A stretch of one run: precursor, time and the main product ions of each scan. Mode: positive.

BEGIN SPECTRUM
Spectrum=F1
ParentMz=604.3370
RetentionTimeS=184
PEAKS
130.049; 124
173.129; 111
174.130; 94
183.148; 159
226.114; 127
230.121; 149
248.121; 236
248.837; 68
249.128; 95
256.137; 74
294.181; 98
312.167; 71
313.179; 58
323.140; 57
323.171; 76
337.164; 75
340.156; 213
391.152; 56
391.235; 69
425.252; 100
440.260; 64
453.249; 173
458.249; 155
481.229; 59
538.278; 64
555.310; 1000
556.315; 199
557.316; 117
END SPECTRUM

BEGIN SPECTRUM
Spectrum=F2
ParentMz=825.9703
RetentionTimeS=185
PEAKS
95.125; 405
148.079; 606
209.936; 550
228.890; 506
229.924; 405
243.900; 595
245.892; 1000
246.862; 685
263.901; 629
270.109; 562
281.916; 494
284.896; 494
337.880; 517
356.893; 539
374.958; 764
385.152; 438
424.054; 528
433.912; 449
441.310; 416
445.662; 831
471.906; 741
561.938; 494
581.927; 618
581.975; 472
583.921; 595
693.952; 528
758.113; 539
823.235; 640
END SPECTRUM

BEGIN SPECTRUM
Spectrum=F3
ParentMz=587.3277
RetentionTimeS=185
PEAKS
120.077; 117
122.109; 174
127.084; 181
155.060; 237
183.146; 154
205.099; 227
211.144; 294
217.131; 141
218.090; 141
228.126; 164
230.114; 147
235.144; 134
246.142; 174
284.122; 184
284.144; 124
285.133; 107
286.175; 1000
287.179; 294
288.184; 177
302.157; 141
303.108; 171
308.876; 114
330.199; 141
351.200; 130
357.194; 130
387.900; 181
512.289; 154
584.539; 94
END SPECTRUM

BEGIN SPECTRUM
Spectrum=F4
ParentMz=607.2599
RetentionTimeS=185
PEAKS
173.129; 162
183.149; 51
198.096; 60
199.118; 74
212.122; 80
226.086; 63
226.121; 215
248.118; 160
269.179; 71
326.223; 52
340.161; 197
341.154; 169
346.928; 55
381.249; 71
401.169; 68
425.251; 69
426.231; 87
431.189; 59
440.241; 51
441.097; 71
453.248; 108
503.256; 56
506.323; 61
511.136; 59
541.270; 59
555.309; 363
556.309; 222
607.258; 1000
END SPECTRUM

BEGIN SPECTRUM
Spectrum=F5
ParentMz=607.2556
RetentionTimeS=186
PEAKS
165.063; 205
174.111; 182
196.098; 205
225.093; 165
226.120; 264
230.113; 149
245.105; 168
248.120; 531
249.130; 191
255.135; 168
259.108; 195
276.161; 198
294.196; 149
312.173; 277
340.160; 561
341.166; 162
362.199; 175
407.229; 178
454.255; 178
522.703; 158
523.267; 231
550.271; 172
555.313; 1000
556.317; 584
559.284; 165
585.974; 172
604.186; 158
607.264; 465
END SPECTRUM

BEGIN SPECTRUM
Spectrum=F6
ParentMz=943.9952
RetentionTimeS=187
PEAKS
160.914; 92
286.989; 85
334.156; 96
335.097; 105
366.229; 96
378.214; 66
452.210; 61
509.156; 85
528.264; 66
545.277; 70
579.248; 20
612.140; 22
627.322; 31
645.380; 72
651.203; 79
667.086; 57
707.419; 40
749.314; 105
773.520; 26
789.973; 107
832.406; 24
943.991; 1000
END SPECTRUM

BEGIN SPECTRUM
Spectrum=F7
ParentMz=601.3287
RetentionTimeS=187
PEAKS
116.068; 129
136.084; 113
183.149; 167
184.156; 103
186.110; 134
211.141; 298
215.083; 201
223.150; 278
226.120; 309
229.139; 141
241.038; 116
248.122; 141
272.077; 105
274.148; 134
290.117; 108
295.129; 131
300.192; 1000
302.156; 126
326.195; 260
332.181; 123
399.203; 108
430.185; 141
440.239; 121
459.271; 170
484.103; 146
498.069; 111
555.307; 319
596.813; 108
END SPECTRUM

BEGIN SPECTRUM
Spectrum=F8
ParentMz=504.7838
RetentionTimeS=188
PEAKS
133.060; 126
150.053; 181
174.129; 205
202.109; 130
213.092; 126
228.129; 222
230.112; 1000
231.121; 191
243.110; 133
261.163; 143
308.202; 99
311.211; 136
313.061; 195
328.219; 89
339.184; 147
353.180; 106
379.145; 41
387.208; 164
405.207; 109
418.087; 133
438.268; 119
440.287; 89
481.505; 58
486.272; 106
END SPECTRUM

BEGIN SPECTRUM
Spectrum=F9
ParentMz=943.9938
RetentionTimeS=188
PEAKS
200.003; 110
238.124; 141
261.087; 104
269.124; 81
392.234; 128
411.193; 79
475.192; 83
476.276; 54
488.229; 143
535.229; 54
543.206; 48
543.258; 93
550.079; 52
602.443; 58
615.005; 77
626.912; 110
657.986; 41
711.841; 33
789.971; 54
791.774; 48
878.421; 77
887.993; 72
900.229; 58
921.953; 43
923.042; 54
940.406; 64
940.515; 75
943.987; 1000
END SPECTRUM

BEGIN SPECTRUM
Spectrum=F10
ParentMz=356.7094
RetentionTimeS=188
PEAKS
96.881; 55
115.042; 58
169.098; 95
180.132; 74
181.099; 67
183.146; 51
199.138; 51
213.091; 62
223.118; 79
229.152; 1000
230.137; 64
230.159; 63
240.146; 145
244.101; 55
250.155; 64
287.147; 66
291.161; 131
305.141; 49
335.942; 57
END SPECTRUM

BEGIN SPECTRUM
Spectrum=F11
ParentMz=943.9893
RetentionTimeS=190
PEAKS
114.942; 85
343.175; 94
361.156; 59
374.100; 42
378.224; 62
381.890; 78
398.158; 97
426.469; 113
428.215; 137
442.675; 83
454.761; 47
477.035; 69
515.043; 50
517.811; 113
520.518; 141
531.246; 73
583.018; 50
610.682; 66
622.345; 59
659.985; 56
660.176; 89
673.263; 87
789.998; 62
790.268; 113
813.286; 61
904.352; 73
940.494; 56
943.996; 1000
END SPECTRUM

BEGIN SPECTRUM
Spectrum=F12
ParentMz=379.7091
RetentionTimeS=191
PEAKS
102.058; 311
118.086; 568
143.118; 653
171.113; 452
173.125; 274
197.129; 177
199.090; 157
204.762; 181
217.131; 1000
228.112; 214
229.119; 169
240.170; 141
245.131; 302
245.166; 230
252.153; 234
268.158; 206
289.179; 173
326.164; 198
331.212; 93
338.901; 129
342.176; 234
344.182; 536
344.232; 69
349.229; 206
359.199; 226
362.160; 133
375.175; 129
END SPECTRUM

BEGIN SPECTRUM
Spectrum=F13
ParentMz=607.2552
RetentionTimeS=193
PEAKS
173.132; 45
183.112; 68
203.137; 46
227.109; 51
229.149; 33
232.066; 24
235.119; 43
304.094; 42
313.120; 27
379.214; 33
399.260; 30
403.125; 25
405.154; 30
417.181; 41
426.843; 46
441.255; 29
489.902; 39
521.290; 38
522.339; 23
531.201; 48
550.326; 30
555.297; 52
568.236; 47
568.844; 54
569.250; 52
604.340; 22
605.245; 38
607.256; 1000
END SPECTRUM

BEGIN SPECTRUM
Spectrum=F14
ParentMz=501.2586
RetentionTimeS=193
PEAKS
133.062; 106
155.084; 65
183.143; 71
201.120; 56
203.131; 65
204.135; 54
213.085; 73
214.096; 54
230.112; 1000
231.114; 108
233.127; 101
245.141; 41
248.043; 49
261.124; 142
286.935; 44
287.168; 48
301.176; 54
340.171; 65
358.172; 44
360.167; 44
370.203; 44
390.197; 53
397.129; 52
399.209; 59
408.201; 62
440.182; 61
471.004; 53
473.266; 43
END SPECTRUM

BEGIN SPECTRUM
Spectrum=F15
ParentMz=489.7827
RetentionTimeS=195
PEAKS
173.124; 343
183.118; 57
195.071; 73
198.121; 64
201.123; 165
226.117; 220
227.125; 60
229.126; 49
229.155; 227
230.133; 60
230.154; 111
247.085; 68
293.170; 52
295.142; 57
310.206; 54
316.204; 53
326.153; 96
326.207; 1000
327.214; 156
328.199; 57
340.155; 95
341.165; 97
381.212; 60
437.215; 67
439.280; 72
439.305; 70
453.249; 132
454.251; 107
END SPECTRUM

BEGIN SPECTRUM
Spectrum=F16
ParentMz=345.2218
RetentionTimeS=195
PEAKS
110.062; 82
116.079; 86
156.076; 63
178.130; 63
183.151; 75
190.120; 78
211.155; 67
223.154; 634
229.153; 1000
229.771; 37
229.876; 32
230.141; 59
233.265; 42
234.986; 70
251.118; 76
251.148; 749
252.152; 79
253.136; 36
291.221; 45
293.198; 30
297.227; 58
302.216; 61
309.172; 70
319.210; 53
342.183; 43
345.226; 75
END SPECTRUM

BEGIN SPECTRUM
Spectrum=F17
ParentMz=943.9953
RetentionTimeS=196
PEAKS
229.150; 53
257.111; 64
289.168; 53
322.240; 56
325.183; 64
354.089; 45
374.117; 56
379.002; 67
381.112; 47
382.673; 72
385.155; 49
447.232; 45
451.991; 48
512.920; 108
523.947; 55
527.233; 58
530.293; 66
543.305; 76
566.513; 69
597.281; 48
607.169; 48
624.311; 58
637.261; 50
698.354; 53
790.930; 44
864.154; 44
895.248; 50
943.990; 1000
END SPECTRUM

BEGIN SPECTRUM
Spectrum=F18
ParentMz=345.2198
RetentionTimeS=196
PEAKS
93.042; 44
110.070; 116
116.043; 46
116.076; 45
154.057; 39
178.138; 46
182.081; 58
183.148; 37
201.102; 57
205.127; 40
212.151; 43
213.166; 45
222.165; 41
223.153; 218
229.123; 48
229.155; 1000
230.158; 117
234.131; 38
251.151; 598
252.156; 129
253.156; 32
280.167; 30
291.214; 31
304.235; 43
320.163; 35
324.224; 32
327.166; 33
END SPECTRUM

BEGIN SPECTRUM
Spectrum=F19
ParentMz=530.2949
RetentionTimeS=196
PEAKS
99.043; 129
127.088; 120
155.085; 81
185.128; 87
229.156; 1000
230.163; 127
232.012; 96
256.965; 104
274.123; 44
279.122; 75
284.140; 245
285.135; 58
288.120; 71
294.119; 168
376.222; 54
377.222; 120
399.208; 133
400.209; 46
513.287; 33
530.302; 542
END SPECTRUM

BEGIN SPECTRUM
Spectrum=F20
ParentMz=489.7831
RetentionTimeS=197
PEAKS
173.128; 437
174.134; 122
183.145; 78
198.122; 120
201.110; 55
203.084; 71
226.079; 74
226.116; 162
229.156; 576
243.101; 94
243.138; 72
266.125; 66
280.150; 83
298.184; 68
326.204; 1000
327.210; 116
337.197; 58
340.163; 274
341.027; 54
356.192; 56
407.230; 79
409.234; 59
425.248; 72
426.272; 56
427.240; 48
436.232; 157
437.236; 76
453.244; 265
END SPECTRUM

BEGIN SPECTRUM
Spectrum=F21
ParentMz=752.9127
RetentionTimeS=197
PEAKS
173.131; 172
183.143; 150
215.136; 1000
226.122; 256
227.127; 143
236.068; 158
253.079; 162
269.127; 119
283.954; 141
298.178; 143
316.200; 207
322.161; 123
324.136; 129
324.157; 121
340.162; 517
341.170; 275
391.240; 301
409.241; 176
425.255; 137
440.239; 123
453.235; 248
522.246; 131
527.196; 137
545.284; 238
636.340; 193
638.352; 172
653.360; 996
654.358; 488
END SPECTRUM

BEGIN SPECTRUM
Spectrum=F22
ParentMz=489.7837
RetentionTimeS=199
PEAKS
173.126; 271
181.121; 114
198.127; 154
201.117; 154
201.134; 174
202.124; 179
226.119; 154
229.158; 430
230.109; 105
230.157; 251
231.156; 131
243.106; 191
244.161; 188
245.122; 191
246.134; 131
263.106; 111
270.158; 171
293.157; 140
325.899; 108
326.207; 1000
327.212; 256
328.210; 248
337.053; 145
340.163; 419
341.146; 160
408.234; 160
425.245; 296
470.199; 151
END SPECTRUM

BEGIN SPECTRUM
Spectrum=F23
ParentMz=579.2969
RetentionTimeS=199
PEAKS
95.010; 37
157.095; 69
165.130; 39
167.083; 54
169.096; 115
184.109; 68
202.109; 42
207.105; 57
212.101; 46
229.152; 1000
230.157; 243
254.077; 37
256.133; 51
267.134; 44
309.149; 75
314.156; 64
332.155; 39
343.191; 51
364.842; 37
369.135; 48
440.218; 56
440.258; 117
441.246; 80
516.204; 41
532.234; 53
534.231; 41
570.782; 54
579.299; 48
END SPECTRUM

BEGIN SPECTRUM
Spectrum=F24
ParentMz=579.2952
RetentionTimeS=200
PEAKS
173.053; 60
184.113; 91
195.074; 62
196.090; 77
203.068; 95
212.108; 92
217.118; 56
229.153; 1000
256.120; 145
257.136; 60
258.051; 71
267.129; 101
287.128; 59
309.146; 101
315.159; 81
344.162; 56
350.152; 61
371.147; 77
394.672; 73
419.177; 104
440.248; 170
441.242; 72
452.115; 64
462.201; 60
471.252; 65
491.231; 84
498.193; 73
571.286; 66
END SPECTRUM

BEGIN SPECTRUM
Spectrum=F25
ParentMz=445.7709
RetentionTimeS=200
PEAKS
86.096; 341
129.104; 208
157.134; 1000
184.112; 159
185.127; 328
200.136; 221
201.127; 276
211.137; 55
218.152; 305
229.112; 133
252.101; 123
261.162; 149
314.210; 143
326.202; 123
327.724; 65
330.059; 42
359.261; 166
365.218; 253
366.194; 175
367.079; 136
376.198; 91
END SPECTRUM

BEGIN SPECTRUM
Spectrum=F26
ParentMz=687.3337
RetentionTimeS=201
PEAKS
167.081; 61
171.072; 55
183.141; 40
184.107; 107
185.093; 43
189.086; 61
201.117; 33
212.105; 144
217.081; 242
229.154; 1000
230.153; 89
270.110; 37
288.116; 191
309.135; 34
312.117; 35
314.149; 44
343.197; 65
344.206; 31
401.190; 42
419.191; 49
440.249; 527
441.255; 93
534.227; 122
553.332; 65
601.260; 52
619.266; 82
647.287; 32
687.337; 44
END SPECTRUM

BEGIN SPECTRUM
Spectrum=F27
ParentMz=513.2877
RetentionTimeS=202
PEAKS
86.089; 32
105.058; 31
120.082; 86
167.116; 40
171.150; 140
199.147; 240
201.154; 47
214.142; 45
217.134; 66
227.108; 75
229.166; 46
245.057; 44
245.111; 1000
246.123; 83
261.051; 32
266.121; 46
274.143; 53
306.165; 45
314.194; 42
342.176; 96
373.104; 38
389.918; 36
427.266; 45
437.258; 41
455.274; 87
456.294; 41
472.289; 124
486.272; 77
END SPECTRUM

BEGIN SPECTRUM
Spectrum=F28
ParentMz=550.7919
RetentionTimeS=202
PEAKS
133.973; 36
136.078; 69
183.150; 33
213.083; 100
217.141; 37
218.139; 34
230.112; 1000
231.113; 91
235.140; 97
236.148; 37
240.168; 36
252.139; 52
263.137; 129
285.191; 49
337.187; 32
337.227; 89
361.193; 41
365.225; 63
366.223; 58
507.253; 60
END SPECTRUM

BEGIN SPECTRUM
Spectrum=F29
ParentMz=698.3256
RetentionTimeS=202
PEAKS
167.086; 128
183.143; 136
185.086; 240
189.088; 229
212.104; 124
217.080; 553
229.109; 138
229.153; 1000
234.080; 168
235.972; 122
288.108; 335
324.129; 122
366.189; 134
367.174; 166
385.128; 120
402.197; 160
440.253; 126
462.227; 116
463.221; 235
484.213; 196
511.225; 160
554.780; 138
555.254; 229
556.197; 144
575.241; 124
621.293; 122
654.240; 126
698.319; 174
END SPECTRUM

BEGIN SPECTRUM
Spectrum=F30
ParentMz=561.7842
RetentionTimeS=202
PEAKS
127.084; 195
136.069; 171
217.138; 273
230.114; 1000
235.100; 150
235.142; 611
244.091; 154
245.131; 314
261.124; 177
263.136; 652
294.928; 143
329.128; 150
340.169; 140
352.141; 263
360.194; 198
361.198; 147
365.202; 154
415.938; 164
423.220; 157
429.213; 174
430.238; 198
483.175; 171
486.219; 150
507.286; 184
508.253; 143
512.750; 201
513.292; 147
551.294; 174
END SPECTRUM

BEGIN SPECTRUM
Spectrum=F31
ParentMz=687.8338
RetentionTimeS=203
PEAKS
152.071; 85
184.110; 102
185.095; 138
186.092; 81
189.097; 85
217.081; 137
229.152; 1000
266.129; 83
270.120; 85
288.123; 88
292.148; 97
337.049; 106
357.192; 99
383.186; 93
440.254; 514
441.252; 142
442.263; 109
444.197; 85
454.131; 85
457.243; 100
516.191; 116
517.261; 92
534.215; 135
552.202; 90
553.326; 85
569.023; 90
601.220; 83
645.288; 123
END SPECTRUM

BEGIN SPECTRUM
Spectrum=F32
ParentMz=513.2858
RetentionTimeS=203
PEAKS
129.065; 69
172.141; 94
173.093; 232
183.104; 56
196.129; 236
197.128; 210
198.128; 206
199.134; 343
200.138; 189
229.122; 292
241.134; 167
242.144; 206
245.115; 1000
246.119; 369
267.097; 236
295.157; 77
306.668; 176
342.185; 206
344.169; 326
345.185; 322
347.247; 150
414.652; 258
455.247; 137
468.322; 133
472.238; 133
472.263; 163
491.046; 215
496.030; 163
END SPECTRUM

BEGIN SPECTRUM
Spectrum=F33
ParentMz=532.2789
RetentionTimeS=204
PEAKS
86.096; 141
167.088; 130
169.097; 251
203.137; 334
213.130; 97
217.065; 281
218.131; 164
219.061; 137
229.145; 107
232.935; 120
241.028; 97
282.137; 130
284.140; 110
302.152; 137
320.919; 107
330.094; 127
330.148; 1000
332.138; 87
396.221; 157
397.244; 114
415.243; 134
416.105; 161
443.187; 207
443.234; 244
444.231; 314
491.343; 80
497.260; 161
514.243; 137
END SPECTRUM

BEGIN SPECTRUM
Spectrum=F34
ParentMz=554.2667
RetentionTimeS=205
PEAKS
116.072; 849
147.064; 570
199.141; 767
217.134; 721
226.955; 837
229.148; 384
230.121; 907
231.094; 570
245.142; 616
257.060; 500
260.135; 465
261.124; 546
263.149; 558
279.936; 488
286.120; 488
325.190; 419
335.131; 814
344.122; 1000
361.208; 767
376.204; 616
382.214; 453
419.130; 581
433.936; 674
436.288; 535
478.146; 558
498.476; 767
502.772; 419
519.008; 419
END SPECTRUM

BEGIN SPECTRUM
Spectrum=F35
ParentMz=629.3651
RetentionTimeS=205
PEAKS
103.054; 168
130.048; 242
148.047; 205
155.072; 193
181.137; 188
183.149; 504
184.148; 336
211.140; 492
231.114; 143
231.165; 143
256.164; 197
294.123; 148
302.160; 188
325.691; 152
328.217; 1000
329.220; 254
356.212; 229
368.072; 205
373.219; 148
384.288; 156
399.199; 193
411.184; 205
416.820; 156
424.179; 275
515.172; 209
580.116; 164
627.157; 148
629.358; 824
END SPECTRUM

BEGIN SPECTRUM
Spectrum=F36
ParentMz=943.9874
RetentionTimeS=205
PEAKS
209.883; 56
288.114; 97
351.060; 104
382.195; 39
383.173; 79
428.197; 84
446.208; 96
454.661; 91
462.915; 55
472.286; 63
502.264; 62
509.897; 96
540.018; 89
542.274; 63
670.131; 68
670.359; 32
719.009; 58
750.804; 55
751.345; 130
829.812; 62
832.416; 48
860.976; 46
872.858; 43
882.064; 29
922.010; 56
927.386; 27
941.544; 46
943.997; 1000
END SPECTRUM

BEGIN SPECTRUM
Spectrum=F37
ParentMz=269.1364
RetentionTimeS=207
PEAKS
169.082; 223
211.143; 260
251.227; 133
263.052; 167
269.139; 1000
END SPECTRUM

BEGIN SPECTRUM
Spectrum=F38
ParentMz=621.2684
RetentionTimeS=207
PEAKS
171.076; 88
209.089; 116
217.126; 94
243.936; 107
245.944; 107
248.975; 101
252.936; 141
254.925; 93
274.927; 167
290.017; 86
290.925; 91
311.952; 146
329.956; 91
331.956; 107
336.944; 121
351.958; 115
372.143; 120
391.987; 126
393.981; 110
395.957; 85
417.178; 104
455.984; 135
477.984; 159
490.475; 97
527.204; 134
540.009; 219
558.024; 126
621.274; 1000
END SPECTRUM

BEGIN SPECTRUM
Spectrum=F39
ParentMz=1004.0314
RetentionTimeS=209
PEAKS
226.127; 187
317.139; 105
376.209; 157
422.996; 118
461.176; 141
470.217; 88
495.999; 102
519.857; 132
649.909; 182
658.577; 143
666.257; 77
764.784; 171
773.149; 94
790.960; 66
897.267; 105
943.855; 116
943.914; 85
943.989; 1000
944.812; 105
944.986; 344
965.946; 85
970.398; 96
1002.410; 174
END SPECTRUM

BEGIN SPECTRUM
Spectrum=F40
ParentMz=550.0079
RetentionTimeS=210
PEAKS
80.944; 230
93.014; 300
115.969; 289
133.969; 310
134.091; 300
175.983; 208
183.098; 257
183.146; 214
195.092; 310
211.142; 604
229.154; 1000
232.933; 235
236.952; 225
239.139; 337
247.928; 305
263.127; 257
303.183; 198
308.196; 251
313.208; 241
314.824; 225
342.206; 235
402.431; 203
428.274; 230
434.918; 235
454.938; 235
480.485; 348
515.307; 193
526.988; 235
END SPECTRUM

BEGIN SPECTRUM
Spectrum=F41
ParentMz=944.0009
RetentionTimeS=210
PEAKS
155.077; 81
214.118; 29
240.167; 49
247.936; 43
318.192; 102
425.257; 49
448.712; 70
480.466; 99
489.106; 40
510.260; 46
527.294; 62
538.150; 44
585.227; 26
599.314; 38
633.319; 17
652.145; 61
665.307; 36
677.977; 49
689.419; 47
701.322; 61
856.067; 90
886.268; 41
903.015; 55
942.488; 58
943.990; 1000
END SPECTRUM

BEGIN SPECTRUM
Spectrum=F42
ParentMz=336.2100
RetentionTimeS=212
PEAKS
86.096; 465
98.059; 51
103.049; 46
120.081; 647
122.089; 49
126.038; 42
126.055; 67
132.102; 1000
133.104; 132
167.121; 42
169.126; 80
171.149; 542
172.157; 62
180.085; 58
182.113; 42
184.127; 43
195.109; 224
196.112; 63
199.145; 648
200.146; 113
212.136; 89
217.130; 131
245.125; 166
279.149; 52
279.175; 63
294.176; 100
296.198; 252
314.184; 135
END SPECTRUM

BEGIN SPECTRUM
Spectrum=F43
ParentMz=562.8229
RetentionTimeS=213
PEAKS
118.085; 252
171.150; 388
183.111; 61
195.115; 121
199.105; 136
199.144; 343
217.130; 121
227.099; 223
229.117; 99
230.118; 47
242.145; 87
243.153; 63
245.129; 240
247.130; 63
306.136; 50
326.167; 65
341.204; 51
342.183; 344
344.181; 1000
345.189; 112
405.204; 73
427.264; 128
455.262; 215
456.270; 66
457.270; 48
472.233; 149
472.294; 79
540.318; 56
END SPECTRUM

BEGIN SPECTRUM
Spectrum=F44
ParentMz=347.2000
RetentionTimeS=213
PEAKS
171.149; 860
172.157; 156
182.126; 177
196.989; 115
199.145; 1000
200.149; 469
221.118; 202
221.139; 296
227.060; 189
236.110; 210
237.125; 268
239.130; 214
245.119; 280
285.127; 181
289.137; 214
295.104; 206
301.148; 144
309.124; 177
END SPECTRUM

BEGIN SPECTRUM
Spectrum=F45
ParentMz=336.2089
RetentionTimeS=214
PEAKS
86.093; 84
103.056; 70
120.080; 772
121.078; 54
126.056; 188
132.102; 1000
134.104; 59
167.114; 117
169.127; 88
171.148; 905
195.111; 357
197.124; 57
198.107; 57
199.142; 475
200.143; 100
217.133; 68
218.134; 90
245.134; 66
251.940; 47
252.057; 66
279.171; 86
294.182; 214
295.182; 71
296.188; 149
297.214; 46
313.196; 83
314.182; 73
334.166; 69
END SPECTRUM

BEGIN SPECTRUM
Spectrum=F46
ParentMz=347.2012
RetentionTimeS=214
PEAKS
147.073; 242
150.053; 309
171.148; 977
172.079; 195
172.128; 195
173.066; 47
188.066; 320
199.146; 1000
200.145; 227
221.100; 227
232.023; 184
235.095; 176
235.112; 156
245.110; 180
252.854; 176
252.880; 47
286.114; 148
305.251; 102
END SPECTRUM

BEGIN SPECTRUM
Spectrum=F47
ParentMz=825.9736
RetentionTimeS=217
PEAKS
175.988; 139
230.157; 124
247.892; 74
261.901; 111
262.893; 85
263.892; 76
269.939; 94
321.914; 91
337.899; 107
357.903; 111
434.213; 83
447.923; 174
449.933; 89
470.911; 98
471.261; 133
473.264; 96
515.200; 139
555.270; 109
563.296; 85
581.922; 237
591.085; 124
656.010; 126
657.944; 126
695.880; 85
695.932; 83
804.314; 83
821.995; 87
825.966; 1000
END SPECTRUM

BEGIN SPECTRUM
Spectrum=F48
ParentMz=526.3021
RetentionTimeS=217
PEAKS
120.082; 213
158.084; 136
168.071; 111
170.065; 114
171.097; 127
183.079; 156
215.137; 248
230.112; 146
239.154; 159
250.157; 83
256.169; 86
267.156; 124
268.142; 114
274.764; 51
284.180; 136
285.177; 276
312.165; 162
313.188; 102
321.155; 216
328.222; 159
396.245; 156
426.778; 60
477.281; 175
483.301; 152
526.300; 1000
END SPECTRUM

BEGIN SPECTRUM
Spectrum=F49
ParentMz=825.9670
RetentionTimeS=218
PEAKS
198.130; 136
229.924; 108
243.902; 134
252.934; 105
260.071; 105
272.965; 149
274.934; 136
281.171; 123
317.986; 111
340.900; 111
346.163; 126
357.910; 159
358.857; 152
367.165; 118
384.938; 113
386.930; 108
397.245; 103
407.171; 126
469.913; 167
469.937; 146
477.236; 141
532.925; 116
561.956; 129
652.729; 118
690.278; 144
693.928; 157
765.298; 131
825.966; 1000
END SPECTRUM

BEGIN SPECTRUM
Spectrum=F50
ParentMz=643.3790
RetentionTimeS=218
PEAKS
155.074; 171
178.980; 195
183.153; 256
206.128; 164
211.139; 307
245.121; 249
252.126; 232
256.141; 215
302.110; 41
341.073; 242
342.235; 1000
343.163; 109
343.234; 300
343.263; 252
360.143; 167
382.141; 160
440.243; 157
473.272; 246
490.319; 78
508.307; 160
511.395; 126
512.286; 106
518.348; 157
538.137; 78
569.097; 140
618.655; 85
643.374; 1000
END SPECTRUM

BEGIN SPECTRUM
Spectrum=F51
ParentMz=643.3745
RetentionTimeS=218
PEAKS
127.092; 214
183.156; 245
199.080; 173
220.076; 359
228.107; 182
230.093; 236
245.134; 195
245.183; 250
246.173; 250
263.143; 241
267.111; 159
284.117; 259
284.140; 245
291.223; 159
314.066; 336
340.162; 173
342.239; 1000
370.203; 218
383.217; 177
461.877; 173
469.225; 141
473.270; 186
478.265; 159
480.110; 227
498.887; 277
557.941; 227
561.355; 150
585.018; 195
END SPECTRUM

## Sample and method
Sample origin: Staphylococcus aureus
Mass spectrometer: maXis
Preparation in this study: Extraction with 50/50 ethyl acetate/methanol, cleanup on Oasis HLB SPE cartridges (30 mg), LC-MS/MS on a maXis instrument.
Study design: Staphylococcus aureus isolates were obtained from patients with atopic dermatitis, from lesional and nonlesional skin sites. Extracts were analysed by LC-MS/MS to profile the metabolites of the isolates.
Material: bacterial isolate extract
Clinical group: atopic dermatitis
Extract: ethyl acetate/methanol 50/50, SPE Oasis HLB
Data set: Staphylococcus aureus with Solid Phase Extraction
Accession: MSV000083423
